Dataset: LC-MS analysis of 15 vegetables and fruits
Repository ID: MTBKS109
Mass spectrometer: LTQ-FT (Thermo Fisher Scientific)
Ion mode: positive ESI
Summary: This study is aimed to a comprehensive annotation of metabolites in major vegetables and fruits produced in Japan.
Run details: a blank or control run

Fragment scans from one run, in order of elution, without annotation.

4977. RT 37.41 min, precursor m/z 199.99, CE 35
Intense [>50%]: 158.76 | Faint [<10%]: 181.90

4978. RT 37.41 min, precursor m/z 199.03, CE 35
Intense [>50%]: 157.92,96.93,82.90,181.10,111.00,68.89 | Moderate [10-50%]: 120.93,106.97,99.87,94.91,80.88,124.98,92.85,163.01,113.99,171.15,71.84,85.97,70.87,156.94,127.96,83.97,82.02,78.92 | Faint [<10%]: 180.47,121.99,115.04,97.91

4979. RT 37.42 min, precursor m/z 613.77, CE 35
Intense [>50%]: 307.38 | Moderate [10-50%]: 306.55,308.37,305.40,568.82,595.76,490.41,613.54 | Faint [<10%]: 415.02,525.27,455.12,309.57,223.20,552.40,381.24,573.11,509.37,570.46,430.24,585.12,541.65,594.90,462.88,546.74

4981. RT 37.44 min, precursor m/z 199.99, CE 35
Intense [>50%]: 158.85 | Faint [<10%]: 182.01,98.01

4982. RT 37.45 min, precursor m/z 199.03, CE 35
Intense [>50%]: 157.86,96.82 | Moderate [10-50%]: 82.89,110.98,121.04,180.96,80.79,95.01,68.83,99.90,92.92,125.02,107.01,156.98,123.05,85.86,78.79,70.91,113.99,180.08,97.87,109.02,73.98,153.04,84.06,82.06 | Faint [<10%]: 138.95,128.05

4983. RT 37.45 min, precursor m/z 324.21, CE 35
Intense [>50%]: 269.12 | Moderate [10-50%]: 268.10 | Faint [<10%]: 307.11,308.38

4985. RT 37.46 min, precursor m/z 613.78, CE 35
Intense [>50%]: 613.76,395.04,411.20,567.52,454.77,415.40,305.51,439.62,396.70 | Moderate [10-50%]: 595.94,308.04,582.42,552.62,306.37,332.33,353.28,473.44,586.65,307.00,271.94,484.14,577.86,595.04,568.63,537.07,246.12,603.33,308.75

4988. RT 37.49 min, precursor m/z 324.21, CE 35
Intense [>50%]: 269.13 | Moderate [10-50%]: 268.11 | Faint [<10%]: 213.01,306.88,211.97

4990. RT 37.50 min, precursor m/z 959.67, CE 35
Intense [>50%]: 915.80,941.48 | Moderate [10-50%]: 923.63,331.91,879.46,871.79

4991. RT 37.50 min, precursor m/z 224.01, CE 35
Intense [>50%]: 182.91 | Moderate [10-50%]: 208.04,207.06,205.92 | Faint [<10%]: 200.85,178.08

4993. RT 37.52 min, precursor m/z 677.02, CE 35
Intense [>50%]: 546.03,659.14,651.55,381.37,662.32,674.57 | Moderate [10-50%]: 676.64,620.75,546.95,639.61,617.34,523.63,618.09,501.46,623.63,625.35,229.39,295.06,295.70 | Faint [<10%]: 380.37

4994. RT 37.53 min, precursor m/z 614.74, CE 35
Intense [>50%]: 308.46,596.16,307.39,602.10,597.33 | Moderate [10-50%]: 571.17,456.01,382.12,576.35,587.20,578.09,569.48,514.88,614.83,305.57,323.18,590.80,493.80,525.23,440.21,350.47,411.25 | Faint [<10%]: 517.02,578.91,556.55,457.24

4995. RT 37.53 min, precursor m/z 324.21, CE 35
Intense [>50%]: 269.13 | Moderate [10-50%]: 268.21 | Faint [<10%]: 307.06

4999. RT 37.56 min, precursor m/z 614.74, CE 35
Intense [>50%]: 307.40,415.14,357.25,588.57,416.27 | Moderate [10-50%]: 410.93,399.18,349.48,614.62,353.88,456.19,460.53,605.80,489.17,576.06,205.09,597.27,560.58,578.60,573.73,568.49,224.43,305.35,356.34,265.11,570.90

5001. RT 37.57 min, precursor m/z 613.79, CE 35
Intense [>50%]: 307.37,349.51,595.95 | Moderate [10-50%]: 591.39,586.31,590.45,592.27,355.13,555.23,304.66,510.50,579.01,455.16,367.12,221.12,577.72,569.41,265.29,306.30,550.13,353.20,567.70,473.40,439.11,415.04 | Faint [<10%]: 309.02,292.83,208.28

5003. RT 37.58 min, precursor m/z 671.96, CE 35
Intense [>50%]: 487.63,653.95 | Moderate [10-50%]: 672.28,531.10,612.52,513.12,652.67,610.30,256.56,397.25,597.04

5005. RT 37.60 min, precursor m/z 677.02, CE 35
Intense [>50%]: 630.83 | Moderate [10-50%]: 523.19,615.12,597.23,654.99,649.51,629.82,676.64,466.57,601.47,352.72,658.71,530.44,440.71,636.73,517.48,529.16,370.58,558.26

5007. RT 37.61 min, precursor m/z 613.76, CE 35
Intense [>50%]: 307.47,455.21,613.71 | Moderate [10-50%]: 306.62,586.93,552.77,349.48,570.59,450.89,420.13,439.17,568.83,460.94,551.39,580.40,541.77,262.64 | Faint [<10%]: 305.45,520.01,595.05,596.94,339.27,309.40,480.25,567.60,464.60,415.55

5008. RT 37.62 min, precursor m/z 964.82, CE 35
Intense [>50%]: 905.65,945.15 | Moderate [10-50%]: 926.56,965.15,946.27,683.53

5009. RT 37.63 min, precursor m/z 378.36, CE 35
Intense [>50%]: 333.13 | Moderate [10-50%]: 360.64 | Faint [<10%]: 314.87,297.14,307.46,350.95,336.90,361.32,192.97,237.00,347.61,246.98,144.82

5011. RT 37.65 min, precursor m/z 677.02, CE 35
Intense [>50%]: 646.86,676.78 | Moderate [10-50%]: 551.35,440.24,631.75,381.21,618.60,527.32,397.89

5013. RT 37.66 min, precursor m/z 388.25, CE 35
Intense [>50%]: 371.16

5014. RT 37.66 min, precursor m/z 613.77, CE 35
Intense [>50%]: 454.94,349.54,595.34,577.93,305.42,572.13,306.89,239.19 | Moderate [10-50%]: 308.46,613.68,602.62,567.66,568.61,517.58,309.28,377.47,411.09,319.27,415.33,472.76,230.31,356.95,594.04,307.54,569.38,585.10,578.67,321.04

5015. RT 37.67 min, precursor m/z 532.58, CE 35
Intense [>50%]: 282.30 | Moderate [10-50%]: 514.64 | Faint [<10%]: 491.69,280.09,490.39,509.41,488.42,419.96,512.99,308.06,335.45,221.06,307.39,476.08,432.72,306.25,495.81,364.35,296.42,294.12,434.73,489.30

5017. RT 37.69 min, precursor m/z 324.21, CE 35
Intense [>50%]: 268.09 | Faint [<10%]: 212.02

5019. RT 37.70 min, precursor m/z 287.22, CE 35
Intense [>50%]: 269.17 | Moderate [10-50%]: 199.00,259.19,136.94,149.09,177.22,242.16,231.05 | Faint [<10%]: 245.29,94.89,122.95,251.12,216.18,217.26,270.14,173.24,246.01,257.31,124.88,150.92,146.96,104.99,271.22,225.05,174.96,120.95,171.20,110.80

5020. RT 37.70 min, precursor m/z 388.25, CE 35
Intense [>50%]: 371.22

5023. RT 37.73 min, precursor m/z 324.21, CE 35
Intense [>50%]: 268.09 | Faint [<10%]: 212.12

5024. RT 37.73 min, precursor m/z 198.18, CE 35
Intense [>50%]: 96.88,82.86,80.84,106.93,110.75,68.93,120.97 | Moderate [10-50%]: 99.85,92.93,94.93,125.01,127.98,113.92,78.91,71.92,85.89,163.10,66.94,155.99,179.97,108.86,141.97,135.14,96.05,156.89,85.05 | Faint [<10%]: 124.08,71.01

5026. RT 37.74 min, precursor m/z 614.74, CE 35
Intense [>50%]: 307.35 | Moderate [10-50%]: 308.33,597.46,305.19,595.08,601.61,283.08,309.79,264.98,614.73,310.74,538.88,573.34,553.22 | Faint [<10%]: 308.94,571.63,323.00,596.11,474.37,569.33,291.01,598.35,574.25,440.20,555.96,241.17,552.14,577.33

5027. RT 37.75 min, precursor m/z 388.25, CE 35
Intense [>50%]: 371.22 | Faint [<10%]: 346.84

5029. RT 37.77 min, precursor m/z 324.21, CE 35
Intense [>50%]: 268.13 | Faint [<10%]: 212.01

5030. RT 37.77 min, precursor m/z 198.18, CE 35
Intense [>50%]: 96.92,82.96,106.98,80.87 | Moderate [10-50%]: 68.88,94.85,121.00,113.97,110.90,92.98,99.82,128.01,180.03,78.90,85.95,124.98,71.95,70.84,142.11,66.80,135.00,163.10,108.97 | Faint [<10%]: 181.12,156.08,156.95,138.99,122.99

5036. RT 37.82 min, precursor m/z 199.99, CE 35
Intense [>50%]: 158.81 | Faint [<10%]: 182.07,82.91

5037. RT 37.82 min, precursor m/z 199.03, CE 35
Intense [>50%]: 157.94,96.99,82.92 | Moderate [10-50%]: 110.93,80.89,106.96,181.06,68.84,120.96,92.96,94.92,163.03,114.01,83.83,78.84,99.85,97.94,66.92,81.97,125.15,128.07,95.78,85.91 | Faint [<10%]: 93.92,109.18,100.92,84.95,134.87

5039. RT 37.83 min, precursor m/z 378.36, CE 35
Intense [>50%]: 333.03 | Moderate [10-50%]: 361.04,360.02 | Faint [<10%]: 336.92,315.11,297.01,193.12,307.35

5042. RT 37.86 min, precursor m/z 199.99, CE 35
Intense [>50%]: 158.83 | Faint [<10%]: 181.92

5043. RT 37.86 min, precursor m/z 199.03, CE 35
Intense [>50%]: 82.91,96.86,110.73,157.86,106.94,181.04 | Moderate [10-50%]: 80.95,94.89,92.96,68.90,120.99,99.87,128.11,157.24,97.98,163.00,66.90,113.84,71.96,125.06,111.88,171.08,85.88,83.83,81.91,138.96,78.86,109.07

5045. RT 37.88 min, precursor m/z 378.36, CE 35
Intense [>50%]: 333.08 | Moderate [10-50%]: 360.50,336.87,361.24,315.18 | Faint [<10%]: 193.04,335.28,351.03,297.14,318.54,369.63

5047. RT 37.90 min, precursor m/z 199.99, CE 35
Intense [>50%]: 158.82 | Faint [<10%]: 181.99,94.97

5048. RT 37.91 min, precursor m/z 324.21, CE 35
Intense [>50%]: 269.13 | Moderate [10-50%]: 268.09 | Faint [<10%]: 307.08

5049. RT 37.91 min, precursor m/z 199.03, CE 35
Intense [>50%]: 82.84,157.99,96.95,110.95,120.93,94.89,106.91,68.87 | Moderate [10-50%]: 92.86,181.15,114.03,80.78,97.95,99.91,71.85,78.82,124.99,128.05,85.83,123.09,157.23,140.95,156.06,121.99,84.75,180.43,126.04,111.88

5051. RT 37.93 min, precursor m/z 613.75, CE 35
Intense [>50%]: 307.39,595.52,596.18,305.19,309.30 | Moderate [10-50%]: 520.40,349.39,308.41,377.21,265.14,613.93,198.65,585.93,484.00,568.53,550.27,572.63,368.22,598.45,559.43,353.33,397.43,531.87,555.08,473.47,358.15,577.19,177.12

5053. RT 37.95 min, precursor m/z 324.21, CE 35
Intense [>50%]: 269.11 | Moderate [10-50%]: 268.10 | Faint [<10%]: 306.83

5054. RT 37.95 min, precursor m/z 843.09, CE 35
Intense [>50%]: 824.30,794.65 | Moderate [10-50%]: 782.14,843.43,787.95

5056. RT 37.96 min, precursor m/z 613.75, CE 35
Intense [>50%]: 307.49,572.53,454.95 | Moderate [10-50%]: 581.65,305.47,613.48,557.32,401.39,596.40,569.41,358.04,413.36,415.36,353.34,225.02,308.63,349.37,205.20,333.21,567.80,595.60,371.18,327.31,175.15 | Faint [<10%]: 504.82,411.13,309.44,594.19

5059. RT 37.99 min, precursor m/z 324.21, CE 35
Intense [>50%]: 269.14 | Moderate [10-50%]: 268.13 | Faint [<10%]: 307.18,308.37

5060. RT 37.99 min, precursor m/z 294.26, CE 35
Intense [>50%]: 249.07 | Faint [<10%]: 276.02,253.00

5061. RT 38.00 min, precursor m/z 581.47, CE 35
Intense [>50%]: 563.90 | Moderate [10-50%]: 423.15,561.27,564.54,465.22,558.11,562.76,341.74,534.77,496.69,579.76,358.89,449.61,395.52,306.10,538.79,198.75,205.06,271.23,544.74 | Faint [<10%]: 315.08,254.54,477.28,314.13

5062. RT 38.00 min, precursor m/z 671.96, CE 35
Intense [>50%]: 630.85,653.45,627.74,415.51,659.88,654.92,385.23 | Moderate [10-50%]: 327.39,455.27,473.92,397.17,617.63,279.16,557.35,337.37,309.09,650.39,513.06 | Faint [<10%]: 366.84,641.48,212.92,472.95

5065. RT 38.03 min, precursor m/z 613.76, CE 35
Intense [>50%]: 307.42 | Moderate [10-50%]: 415.60,595.08,584.86,309.28,596.09,306.46,473.11,571.25,349.22,541.94,459.20,571.95,305.31,567.33,176.75,409.18,592.55,292.37 | Faint [<10%]: 578.74,258.25,455.31,308.48,287.38,494.52
